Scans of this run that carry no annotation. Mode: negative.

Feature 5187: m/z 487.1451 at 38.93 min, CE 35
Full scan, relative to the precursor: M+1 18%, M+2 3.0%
(156.951 8)
(195.007 10)
(197.185 26)
(269.267 29)
(383.241 100)
(401.349 19)
(427.286 59)
(441.455 8)
(445.256 16)
(469.231 27)

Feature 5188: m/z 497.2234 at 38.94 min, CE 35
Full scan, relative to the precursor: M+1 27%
(174.986 7)
(321.315 19)
(365.364 13)
(411.315 8)
(433.343 8)
(437.276 11)
(451.293 12)
(453.259 100)
(461.268 12)
(479.372 19)

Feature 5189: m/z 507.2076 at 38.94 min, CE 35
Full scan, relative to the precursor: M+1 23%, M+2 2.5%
(175.070 11)
(335.177 20)
(447.251 23)
(448.278 15)
(461.229 19)
(462.246 100)
(464.207 20)
(471.371 11)
(489.410 39)
(490.372 19)

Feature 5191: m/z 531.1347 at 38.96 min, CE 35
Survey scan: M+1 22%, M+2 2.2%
(346.030 1)
(355.224 1)
(356.342 2)
(370.453 1)
(443.365 1)
(469.937 1)
(486.261 3)
(488.184 100)
(513.421 2)
(514.278 1)

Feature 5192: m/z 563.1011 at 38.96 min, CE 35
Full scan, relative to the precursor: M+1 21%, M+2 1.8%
(269.205 2)
(387.314 1)
(403.211 1)
(431.299 2)
(433.155 42)
(487.470 1)
(503.316 2)
(517.286 3)
(519.194 100)
(545.371 5)

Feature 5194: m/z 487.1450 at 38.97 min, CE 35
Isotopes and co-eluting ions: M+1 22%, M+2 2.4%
(175.027 17)
(197.132 29)
(269.126 26)
(369.351 10)
(383.187 100)
(401.204 16)
(427.116 18)
(445.123 13)
(451.131 11)
(469.335 48)

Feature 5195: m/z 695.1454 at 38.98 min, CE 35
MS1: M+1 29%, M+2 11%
(324.224 32)
(327.263 60)
(339.156 100)
(357.139 34)
(469.418 28)
(532.427 22)
(572.360 59)
(651.534 54)
(652.256 54)
(677.199 59)

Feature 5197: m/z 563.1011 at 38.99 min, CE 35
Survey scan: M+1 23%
(269.125 5)
(273.003 1)
(377.266 2)
(431.504 3)
(433.195 49)
(459.249 2)
(517.369 6)
(519.251 100)
(543.286 2)
(545.321 5)

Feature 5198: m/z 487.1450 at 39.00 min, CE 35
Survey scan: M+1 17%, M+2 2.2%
(156.866 8)
(174.986 11)
(197.117 21)
(269.202 35)
(369.199 10)
(383.260 100)
(401.265 19)
(427.179 38)
(445.229 9)
(469.292 37)

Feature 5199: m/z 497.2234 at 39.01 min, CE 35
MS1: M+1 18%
(321.282 15)
(345.129 6)
(365.332 7)
(411.269 16)
(433.190 11)
(437.384 10)
(451.285 11)
(453.294 100)
(461.461 7)
(479.387 14)

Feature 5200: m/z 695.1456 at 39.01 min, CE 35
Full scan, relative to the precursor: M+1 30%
(309.231 51)
(324.266 20)
(327.121 100)
(328.155 18)
(337.184 14)
(339.221 82)
(340.197 25)
(651.199 32)
(652.355 32)
(678.281 12)

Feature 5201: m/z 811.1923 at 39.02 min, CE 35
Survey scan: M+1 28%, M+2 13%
(595.990 3)
(605.268 50)
(614.391 3)
(719.059 6)
(739.398 3)
(760.916 4)
(767.149 100)
(775.308 5)
(780.153 3)
(793.587 4)

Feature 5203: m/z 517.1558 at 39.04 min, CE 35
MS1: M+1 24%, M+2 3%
(161.106 3)
(175.010 4)
(179.098 4)
(193.012 6)
(234.976 3)
(337.095 8)
(341.271 26)
(455.240 9)
(473.305 100)
(499.312 50)

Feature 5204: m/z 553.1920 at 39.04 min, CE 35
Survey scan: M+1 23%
(165.009 3)
(193.026 12)
(195.035 3)
(327.270 4)
(341.269 27)
(357.190 13)
(375.180 26)
(389.166 100)
(391.192 22)
(509.174 6)

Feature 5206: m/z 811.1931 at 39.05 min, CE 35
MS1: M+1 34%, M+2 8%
(484.039 3)
(605.303 80)
(614.365 6)
(617.331 4)
(672.596 3)
(749.487 3)
(766.994 100)
(767.848 3)
(792.501 7)
(793.521 4)

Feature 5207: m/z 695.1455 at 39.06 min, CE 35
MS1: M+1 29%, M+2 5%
(309.118 35)
(310.120 6)
(312.276 7)
(324.154 22)
(327.136 79)
(328.281 11)
(339.248 100)
(340.274 19)
(357.237 6)
(651.275 6)

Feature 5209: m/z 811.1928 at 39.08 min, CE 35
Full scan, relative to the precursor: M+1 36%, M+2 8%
(307.291 5)
(446.403 4)
(605.322 100)
(689.468 5)
(765.353 5)
(766.337 6)
(767.082 94)
(767.722 9)
(792.452 9)
(793.667 4)

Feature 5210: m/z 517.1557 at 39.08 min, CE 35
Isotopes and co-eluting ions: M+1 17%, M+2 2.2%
(161.022 2)
(175.001 5)
(179.078 3)
(192.983 2)
(235.133 3)
(337.252 7)
(341.256 26)
(455.292 5)
(473.260 100)
(499.257 42)

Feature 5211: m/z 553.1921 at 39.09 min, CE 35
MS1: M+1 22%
(193.068 21)
(195.108 4)
(341.229 26)
(357.167 7)
(375.139 22)
(389.211 100)
(391.322 12)
(507.244 4)
(509.113 8)
(535.346 4)

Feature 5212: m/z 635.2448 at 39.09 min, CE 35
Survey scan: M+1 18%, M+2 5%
(216.019 7)
(231.105 12)
(353.220 4)
(403.217 62)
(473.227 6)
(513.316 5)
(515.260 14)
(575.330 7)
(589.158 100)
(617.376 8)

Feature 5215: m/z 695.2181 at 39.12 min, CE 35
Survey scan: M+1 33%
(294.238 4)
(297.213 6)
(309.108 38)
(312.181 10)
(324.182 24)
(327.162 93)
(337.176 4)
(339.193 100)
(357.291 4)
(651.421 4)

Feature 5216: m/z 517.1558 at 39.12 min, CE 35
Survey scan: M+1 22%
(175.049 3)
(179.168 4)
(192.999 5)
(235.059 3)
(337.141 8)
(341.181 21)
(355.205 3)
(455.324 8)
(473.346 100)
(499.308 38)

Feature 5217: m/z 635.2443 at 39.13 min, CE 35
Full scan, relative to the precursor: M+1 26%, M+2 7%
(215.918 5)
(231.113 9)
(403.172 52)
(473.291 8)
(505.305 4)
(513.263 6)
(515.247 12)
(589.150 100)
(591.296 4)
(617.364 10)

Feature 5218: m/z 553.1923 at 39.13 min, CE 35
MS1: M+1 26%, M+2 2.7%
(193.067 17)
(194.984 5)
(327.212 10)
(341.213 33)
(357.253 13)
(375.183 51)
(389.109 100)
(391.280 17)
(509.246 8)
(535.332 5)

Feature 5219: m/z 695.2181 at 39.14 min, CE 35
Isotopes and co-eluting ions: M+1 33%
(297.200 7)
(309.189 34)
(310.186 8)
(312.106 8)
(324.185 27)
(325.283 8)
(327.180 86)
(328.222 25)
(339.158 100)
(340.167 29)

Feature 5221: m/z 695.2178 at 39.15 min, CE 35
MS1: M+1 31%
(279.159 3)
(281.132 3)
(297.191 7)
(309.162 35)
(312.234 7)
(324.222 26)
(327.179 88)
(337.237 4)
(339.168 100)
(357.228 3)

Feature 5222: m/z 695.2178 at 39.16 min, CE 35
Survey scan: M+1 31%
(297.246 6)
(309.122 38)
(310.180 13)
(324.186 28)
(325.227 9)
(327.204 90)
(328.156 30)
(339.146 100)
(340.243 34)
(357.127 6)

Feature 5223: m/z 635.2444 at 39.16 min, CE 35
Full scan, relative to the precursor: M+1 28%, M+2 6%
(216.016 6)
(231.016 8)
(267.145 4)
(403.221 27)
(473.247 12)
(515.160 15)
(575.301 8)
(589.137 100)
(590.053 4)
(617.278 8)

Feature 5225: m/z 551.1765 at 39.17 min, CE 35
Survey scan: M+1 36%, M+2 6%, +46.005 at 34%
(193.009 15)
(297.214 29)
(315.270 30)
(327.229 11)
(389.201 100)
(413.234 14)
(431.214 11)
(461.215 19)
(491.225 13)
(521.224 9)

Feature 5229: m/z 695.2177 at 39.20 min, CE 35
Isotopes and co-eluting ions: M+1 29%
(309.193 35)
(310.237 34)
(324.185 18)
(325.179 26)
(327.168 76)
(328.171 82)
(329.239 19)
(339.223 74)
(340.234 100)
(341.188 27)

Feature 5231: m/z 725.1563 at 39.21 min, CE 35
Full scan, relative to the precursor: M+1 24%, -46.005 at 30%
(313.215 14)
(387.180 100)
(411.319 23)
(437.210 17)
(477.157 14)
(519.239 17)
(645.470 14)
(681.188 49)
(707.255 39)
(715.562 14)

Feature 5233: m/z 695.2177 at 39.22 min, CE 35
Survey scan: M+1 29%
(309.199 30)
(310.143 32)
(324.153 17)
(325.207 23)
(327.187 73)
(328.208 80)
(329.289 15)
(339.231 77)
(340.213 100)
(341.226 18)

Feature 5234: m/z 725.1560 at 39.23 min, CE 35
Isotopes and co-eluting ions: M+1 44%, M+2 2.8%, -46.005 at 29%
(310.927 18)
(387.153 100)
(519.356 29)
(563.309 28)
(595.640 27)
(663.286 17)
(680.674 30)
(681.427 30)
(688.319 19)
(707.580 20)

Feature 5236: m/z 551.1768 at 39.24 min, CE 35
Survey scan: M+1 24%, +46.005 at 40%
(297.264 22)
(315.174 16)
(327.289 30)
(345.273 17)
(389.220 100)
(413.276 17)
(431.267 27)
(461.007 21)
(491.202 27)
(533.253 22)

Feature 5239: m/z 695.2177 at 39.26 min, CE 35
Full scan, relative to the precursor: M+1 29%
(309.167 31)
(310.155 34)
(324.161 18)
(325.211 29)
(327.215 67)
(328.229 86)
(329.249 14)
(339.209 72)
(340.159 100)
(341.193 23)

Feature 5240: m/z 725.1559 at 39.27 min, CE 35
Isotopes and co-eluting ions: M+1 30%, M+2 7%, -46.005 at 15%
(312.331 49)
(313.036 37)
(387.194 100)
(561.533 46)
(652.432 71)
(664.448 73)
(667.339 40)
(681.654 64)
(693.212 64)
(707.318 46)

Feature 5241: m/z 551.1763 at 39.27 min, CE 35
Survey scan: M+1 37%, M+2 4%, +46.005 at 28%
(297.227 27)
(315.021 43)
(327.168 21)
(341.182 9)
(389.186 100)
(413.217 64)
(431.308 22)
(460.895 35)
(491.171 41)
(533.121 18)

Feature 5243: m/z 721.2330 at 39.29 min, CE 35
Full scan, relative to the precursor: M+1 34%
(296.215 3)
(301.069 5)
(311.237 100)
(361.263 17)
(409.191 31)
(507.329 10)
(559.254 6)
(676.704 3)
(677.387 4)
(683.315 2)

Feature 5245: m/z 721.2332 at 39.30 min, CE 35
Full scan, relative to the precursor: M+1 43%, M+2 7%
(295.998 2)
(301.172 4)
(311.145 100)
(361.226 17)
(409.246 36)
(507.353 12)
(546.668 2)
(559.297 7)
(677.440 2)
(703.375 4)

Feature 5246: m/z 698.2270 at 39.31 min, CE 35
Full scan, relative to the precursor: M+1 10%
(309.198 37)
(310.181 35)
(325.224 36)
(326.219 31)
(327.173 78)
(328.139 87)
(329.181 78)
(339.168 92)
(340.184 98)
(341.181 100)

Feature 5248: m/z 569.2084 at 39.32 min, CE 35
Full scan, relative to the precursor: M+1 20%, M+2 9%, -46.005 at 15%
(310.898 6)
(359.010 4)
(365.335 8)
(377.017 6)
(465.259 3)
(509.335 17)
(524.837 17)
(525.457 100)
(539.242 8)
(551.359 20)

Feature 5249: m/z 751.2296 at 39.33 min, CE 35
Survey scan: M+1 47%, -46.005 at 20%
(503.303 70)
(516.458 11)
(545.206 46)
(575.156 9)
(587.093 9)
(607.412 9)
(706.055 9)
(707.255 100)
(715.462 12)
(732.942 13)

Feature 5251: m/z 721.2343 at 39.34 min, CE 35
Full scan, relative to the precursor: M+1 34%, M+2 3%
(301.096 5)
(311.080 100)
(361.182 14)
(391.145 2)
(409.121 43)
(507.270 9)
(513.117 2)
(559.276 10)
(677.258 2)
(703.290 2)

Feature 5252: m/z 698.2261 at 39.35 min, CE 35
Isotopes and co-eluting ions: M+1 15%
(309.195 44)
(310.201 32)
(324.204 38)
(326.196 31)
(327.230 91)
(328.221 100)
(329.298 85)
(339.192 88)
(340.220 96)
(341.199 87)

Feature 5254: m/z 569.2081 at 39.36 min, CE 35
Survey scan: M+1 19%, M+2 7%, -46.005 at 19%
(295.253 4)
(393.361 6)
(430.947 4)
(461.233 6)
(489.223 3)
(507.193 5)
(509.432 8)
(523.253 8)
(525.304 100)
(551.324 16)

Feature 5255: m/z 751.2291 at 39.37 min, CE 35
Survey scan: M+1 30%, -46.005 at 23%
(341.047 10)
(383.229 27)
(503.251 54)
(545.198 28)
(589.115 9)
(663.287 10)
(665.284 10)
(706.754 55)
(707.364 100)
(732.877 9)

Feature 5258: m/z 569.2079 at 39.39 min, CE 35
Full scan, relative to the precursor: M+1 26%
(317.056 5)
(392.272 4)
(393.377 8)
(453.521 4)
(504.396 7)
(509.165 12)
(523.167 8)
(525.348 100)
(529.323 7)
(551.359 15)

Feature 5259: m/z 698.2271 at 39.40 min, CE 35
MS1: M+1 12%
(309.179 37)
(310.135 45)
(325.233 32)
(326.334 32)
(327.188 82)
(328.190 92)
(329.214 78)
(339.168 88)
(340.185 100)
(341.129 89)

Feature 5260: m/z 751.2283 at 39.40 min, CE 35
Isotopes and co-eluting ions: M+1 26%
(362.219 7)
(383.257 26)
(503.204 47)
(527.535 11)
(544.530 14)
(545.301 11)
(587.489 7)
(589.367 7)
(707.256 100)
(732.796 13)

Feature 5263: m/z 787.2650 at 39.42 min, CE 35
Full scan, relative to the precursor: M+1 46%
(417.077 50)
(428.019 34)
(581.260 40)
(625.284 36)
(699.024 66)
(741.053 87)
(742.285 93)
(743.353 100)
(749.377 97)
(751.294 36)

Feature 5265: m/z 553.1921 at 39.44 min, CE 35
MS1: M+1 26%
(327.181 8)
(328.326 43)
(374.102 8)
(374.973 22)
(376.074 100)
(389.168 7)
(389.902 17)
(415.179 9)
(424.120 11)
(510.314 11)

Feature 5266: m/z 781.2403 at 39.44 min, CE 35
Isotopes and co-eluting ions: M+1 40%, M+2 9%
(507.608 10)
(533.216 100)
(572.154 10)
(575.137 11)
(695.275 36)
(697.368 45)
(734.219 20)
(736.569 10)
(737.525 26)
(758.656 10)

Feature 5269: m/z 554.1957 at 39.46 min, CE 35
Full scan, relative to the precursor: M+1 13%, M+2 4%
(327.273 7)
(328.157 14)
(375.315 52)
(376.152 100)
(389.231 9)
(400.139 6)
(411.419 7)
(511.028 16)
(518.490 6)
(531.972 6)

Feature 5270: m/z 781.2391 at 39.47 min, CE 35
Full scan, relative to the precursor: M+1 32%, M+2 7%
(520.882 7)
(533.328 100)
(695.337 19)
(696.067 6)
(697.346 38)
(707.460 6)
(719.389 6)
(736.554 6)
(737.465 30)
(763.383 13)

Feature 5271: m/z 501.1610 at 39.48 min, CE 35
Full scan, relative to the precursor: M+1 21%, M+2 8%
(158.972 8)
(161.003 32)
(177.105 8)
(178.934 59)
(221.036 100)
(263.054 43)
(309.151 26)
(421.306 60)
(463.259 15)
(464.433 8)

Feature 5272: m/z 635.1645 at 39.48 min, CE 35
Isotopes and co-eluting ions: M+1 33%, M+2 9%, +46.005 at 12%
(307.203 2)
(309.202 5)
(413.139 100)
(431.250 50)
(473.210 8)
(513.118 84)
(545.344 2)
(589.322 8)
(591.446 3)
(617.251 2)

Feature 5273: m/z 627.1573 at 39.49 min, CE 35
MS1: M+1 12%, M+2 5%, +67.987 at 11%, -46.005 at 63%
(413.294 21)
(431.270 22)
(457.240 18)
(458.278 39)
(475.242 37)
(476.307 100)
(477.266 33)
(531.373 16)
(583.396 35)
(609.363 38)

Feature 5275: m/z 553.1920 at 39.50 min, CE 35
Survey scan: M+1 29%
(327.222 8)
(328.253 12)
(371.310 4)
(375.148 53)
(376.155 100)
(390.160 10)
(506.245 7)
(508.041 7)
(511.012 4)
(536.367 6)

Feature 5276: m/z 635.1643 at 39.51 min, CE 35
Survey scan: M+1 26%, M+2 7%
(413.299 100)
(431.299 33)
(485.515 2)
(497.329 2)
(505.432 2)
(513.107 84)
(589.237 6)
(591.550 2)
(599.387 2)
(617.380 4)

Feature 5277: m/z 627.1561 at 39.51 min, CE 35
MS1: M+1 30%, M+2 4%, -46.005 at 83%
(413.318 66)
(431.266 44)
(458.184 33)
(475.414 46)
(476.375 100)
(477.216 18)
(489.065 22)
(583.392 15)
(594.519 24)
(609.320 36)

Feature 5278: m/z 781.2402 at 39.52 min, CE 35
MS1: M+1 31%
(421.263 3)
(533.319 100)
(601.460 4)
(695.318 9)
(696.248 5)
(697.224 14)
(721.339 3)
(734.905 3)
(737.328 16)
(762.833 10)

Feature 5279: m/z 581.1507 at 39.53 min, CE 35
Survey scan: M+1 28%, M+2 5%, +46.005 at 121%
(167.034 3)
(413.266 100)

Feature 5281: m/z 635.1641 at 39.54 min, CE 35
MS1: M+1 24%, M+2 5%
(309.182 2)
(413.160 100)
(431.264 47)
(473.170 4)
(497.249 2)
(513.164 92)
(557.287 2)
(589.280 6)
(591.289 4)
(617.473 2)

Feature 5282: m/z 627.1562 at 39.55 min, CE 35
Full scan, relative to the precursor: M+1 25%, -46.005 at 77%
(413.166 41)
(431.201 42)
(457.366 20)
(458.194 31)
(475.283 11)
(476.321 100)
(477.349 26)
(531.297 15)
(566.180 11)
(609.304 30)

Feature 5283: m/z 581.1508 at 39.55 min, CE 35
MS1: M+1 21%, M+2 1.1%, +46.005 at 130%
(167.068 3)
(413.190 100)

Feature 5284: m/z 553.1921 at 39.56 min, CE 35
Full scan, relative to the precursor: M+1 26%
(376.078 14)
(376.995 17)
(379.290 100)
(391.069 4)
(393.193 15)
(421.265 5)
(457.314 8)
(467.284 6)
(511.284 14)
(537.317 6)

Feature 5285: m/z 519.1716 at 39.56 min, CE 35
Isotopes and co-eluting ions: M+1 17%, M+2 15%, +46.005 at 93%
(152.094 3)
(161.061 2)
(166.961 88)
(325.247 1)
(339.277 15)
(343.271 8)
(351.074 3)
(357.155 100)
(475.359 5)
(501.206 6)

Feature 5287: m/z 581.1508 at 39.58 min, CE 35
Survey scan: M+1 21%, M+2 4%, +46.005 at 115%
(166.997 3)
(413.202 100)

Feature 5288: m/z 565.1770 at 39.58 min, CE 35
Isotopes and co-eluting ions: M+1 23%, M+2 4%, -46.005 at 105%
(298.942 25)
(344.932 17)
(369.209 20)
(465.275 16)
(479.127 25)
(485.139 59)
(505.299 26)
(521.409 21)
(547.424 100)
(556.034 57)

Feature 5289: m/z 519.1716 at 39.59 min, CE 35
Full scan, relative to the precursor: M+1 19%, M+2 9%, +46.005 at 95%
(151.915 5)
(167.059 59)
(339.170 16)
(343.209 4)
(351.129 3)
(357.273 100)
(389.463 1)
(475.221 2)
(501.319 1)

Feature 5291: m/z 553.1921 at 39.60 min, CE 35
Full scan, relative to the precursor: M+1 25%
(329.403 4)
(375.069 9)
(376.070 18)
(377.182 24)
(379.383 100)
(475.011 5)
(511.400 7)
(519.319 5)
(525.198 6)
(537.400 14)

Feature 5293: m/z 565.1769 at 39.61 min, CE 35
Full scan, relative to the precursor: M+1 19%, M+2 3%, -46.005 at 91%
(371.116 16)
(389.280 27)
(433.220 47)
(451.504 16)
(477.194 41)
(485.212 17)
(486.823 21)
(505.340 26)
(528.149 26)
(547.428 100)

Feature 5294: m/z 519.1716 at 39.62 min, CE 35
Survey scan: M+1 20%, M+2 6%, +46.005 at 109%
(151.967 3)
(167.010 81)
(293.036 1)
(311.318 2)
(315.110 2)
(339.231 19)
(343.249 4)
(351.320 3)
(357.239 100)

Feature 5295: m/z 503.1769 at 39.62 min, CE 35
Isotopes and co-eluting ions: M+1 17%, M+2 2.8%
(161.086 25)
(178.958 43)
(193.081 7)
(221.064 33)
(262.891 34)
(310.181 7)
(341.033 11)
(383.317 24)
(445.334 100)
(485.210 18)

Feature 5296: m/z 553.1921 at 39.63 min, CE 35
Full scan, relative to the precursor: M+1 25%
(328.196 9)
(329.315 14)
(375.037 40)
(376.105 41)
(377.135 100)
(379.316 45)
(393.061 5)
(508.520 9)
(519.326 25)
(537.386 5)

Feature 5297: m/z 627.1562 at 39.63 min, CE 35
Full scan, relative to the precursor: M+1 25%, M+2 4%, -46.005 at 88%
(369.247 36)
(413.171 100)
(431.291 100)
(432.199 37)
(477.315 32)
(483.285 60)
(525.389 95)
(531.957 94)
(542.133 34)
(609.419 89)

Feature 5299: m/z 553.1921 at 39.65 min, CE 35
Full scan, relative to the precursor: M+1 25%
(195.135 2)
(327.294 15)
(375.095 100)
(506.212 1)
(506.814 2)

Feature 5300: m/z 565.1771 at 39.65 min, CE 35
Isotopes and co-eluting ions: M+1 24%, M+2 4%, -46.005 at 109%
(271.256 73)
(293.158 44)
(298.903 42)
(429.221 40)
(433.260 55)
(475.452 51)
(484.270 45)
(485.295 100)
(546.206 75)
(547.299 56)

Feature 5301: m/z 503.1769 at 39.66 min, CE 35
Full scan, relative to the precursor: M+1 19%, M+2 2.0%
(160.993 14)
(179.076 21)
(193.101 8)
(221.048 20)
(262.970 38)
(327.212 8)
(383.176 24)
(441.270 13)
(445.310 100)
(485.277 19)

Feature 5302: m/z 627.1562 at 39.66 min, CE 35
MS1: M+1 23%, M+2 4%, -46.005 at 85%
(413.130 27)
(414.253 16)
(431.221 89)
(451.363 18)
(466.492 17)
(483.312 100)
(525.342 37)
(544.387 16)
(566.283 19)
(609.400 47)

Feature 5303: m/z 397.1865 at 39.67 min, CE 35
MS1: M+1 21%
(261.172 1)
(335.245 100)
(353.258 5)
(361.279 4)
(379.248 93)

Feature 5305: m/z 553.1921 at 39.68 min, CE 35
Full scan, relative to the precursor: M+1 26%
(194.971 1)
(327.174 15)
(375.069 100)
(506.724 4)

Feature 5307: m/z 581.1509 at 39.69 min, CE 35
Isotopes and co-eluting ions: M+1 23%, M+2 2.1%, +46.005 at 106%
(167.098 4)
(413.232 100)
(414.188 44)
(429.202 1)

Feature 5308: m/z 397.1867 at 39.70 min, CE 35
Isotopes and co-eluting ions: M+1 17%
(261.259 2)
(335.253 100)
(353.379 5)
(361.228 5)
(379.226 89)

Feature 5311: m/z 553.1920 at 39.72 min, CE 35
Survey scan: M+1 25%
(195.108 1)
(327.191 16)
(375.049 100)
(506.680 4)

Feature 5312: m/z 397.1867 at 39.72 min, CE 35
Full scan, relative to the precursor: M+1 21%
(261.174 2)
(335.254 100)
(353.314 5)
(361.278 5)
(379.246 86)

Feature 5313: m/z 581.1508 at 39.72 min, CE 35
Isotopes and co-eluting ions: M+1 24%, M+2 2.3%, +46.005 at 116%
(167.054 3)
(413.197 100)
(414.290 47)

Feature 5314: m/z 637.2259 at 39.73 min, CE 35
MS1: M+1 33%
(413.200 100)
(414.303 62)
(415.170 76)
(431.330 51)
(432.513 30)
(433.371 28)
(513.128 79)
(514.250 40)
(515.280 79)
(593.374 22)

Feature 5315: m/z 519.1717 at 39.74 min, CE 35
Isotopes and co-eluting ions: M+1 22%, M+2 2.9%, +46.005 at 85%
(152.043 4)
(166.967 75)
(168.059 33)
(339.171 10)
(340.285 14)
(343.099 2)
(351.375 2)
(357.168 49)
(358.197 100)
(501.107 2)

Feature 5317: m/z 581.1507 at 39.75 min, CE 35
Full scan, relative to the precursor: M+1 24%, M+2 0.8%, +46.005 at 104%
(167.029 4)
(168.034 1)
(413.217 100)
(414.198 60)

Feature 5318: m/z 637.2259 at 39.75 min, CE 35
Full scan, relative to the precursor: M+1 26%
(301.076 42)
(413.276 88)
(414.137 66)
(415.257 56)
(431.358 75)
(432.368 36)
(433.260 59)
(513.150 100)
(515.386 94)
(593.204 56)

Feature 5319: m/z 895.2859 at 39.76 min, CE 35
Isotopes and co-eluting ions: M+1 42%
(617.558 18)
(619.459 33)
(640.605 14)
(732.530 24)
(764.375 24)
(765.510 100)
(796.901 14)
(809.352 13)
(833.352 22)
(877.378 61)

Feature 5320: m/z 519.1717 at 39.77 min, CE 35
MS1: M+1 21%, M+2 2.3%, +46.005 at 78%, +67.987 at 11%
(166.989 68)
(167.999 44)
(171.969 4)
(312.361 4)
(339.316 10)
(340.291 10)
(344.212 8)
(357.203 53)
(358.279 100)
(475.910 4)

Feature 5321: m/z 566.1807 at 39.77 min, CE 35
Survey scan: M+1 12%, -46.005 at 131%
(377.178 100)
(389.341 38)
(395.832 64)
(403.122 32)
(429.283 54)
(480.972 26)
(482.098 67)
(520.403 57)
(522.293 25)
(524.527 33)

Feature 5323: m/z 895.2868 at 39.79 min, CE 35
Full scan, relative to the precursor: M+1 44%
(485.297 20)
(507.542 20)
(509.425 51)
(543.408 36)
(635.645 24)
(687.424 23)
(764.338 22)
(765.491 100)
(858.486 21)
(877.288 43)

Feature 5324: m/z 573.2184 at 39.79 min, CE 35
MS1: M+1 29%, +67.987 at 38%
(235.237 73)
(337.256 33)
(411.221 8)
(413.284 47)
(431.209 100)
(433.228 10)
(435.188 18)
(445.271 18)
(451.282 7)
(527.379 8)

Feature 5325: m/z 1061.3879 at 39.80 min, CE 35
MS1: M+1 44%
(881.331 18)
(892.551 17)
(939.137 100)
(942.709 11)
(969.307 21)
(1017.286 76)

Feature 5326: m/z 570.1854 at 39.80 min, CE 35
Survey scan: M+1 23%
(244.182 4)
(357.244 7)
(393.429 10)
(403.198 6)
(432.324 5)
(484.271 15)
(524.190 6)
(526.357 100)
(552.426 10)
(556.345 10)

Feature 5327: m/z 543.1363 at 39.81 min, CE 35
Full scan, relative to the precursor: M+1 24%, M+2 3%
(223.140 20)
(335.272 18)
(381.186 37)
(382.141 18)
(411.144 23)
(423.324 20)
(481.388 22)
(499.270 100)
(524.416 25)
(525.149 22)

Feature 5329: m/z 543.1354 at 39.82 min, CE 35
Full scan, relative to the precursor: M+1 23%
(219.178 10)
(255.164 8)
(318.886 19)
(409.422 9)
(421.447 17)
(481.049 9)
(495.375 21)
(499.319 100)
(523.119 16)
(525.204 22)

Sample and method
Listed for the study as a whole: Petroselinum crispum, blank sample
Mass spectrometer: LTQ-FT (Thermo Fisher Scientific)
Sample: treatment: cultivation shelf grown, 15N labeled; tissue: root; organism: Petroselinum crispum; cultivar: Paramount
Data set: LC-MS analysis of parsley
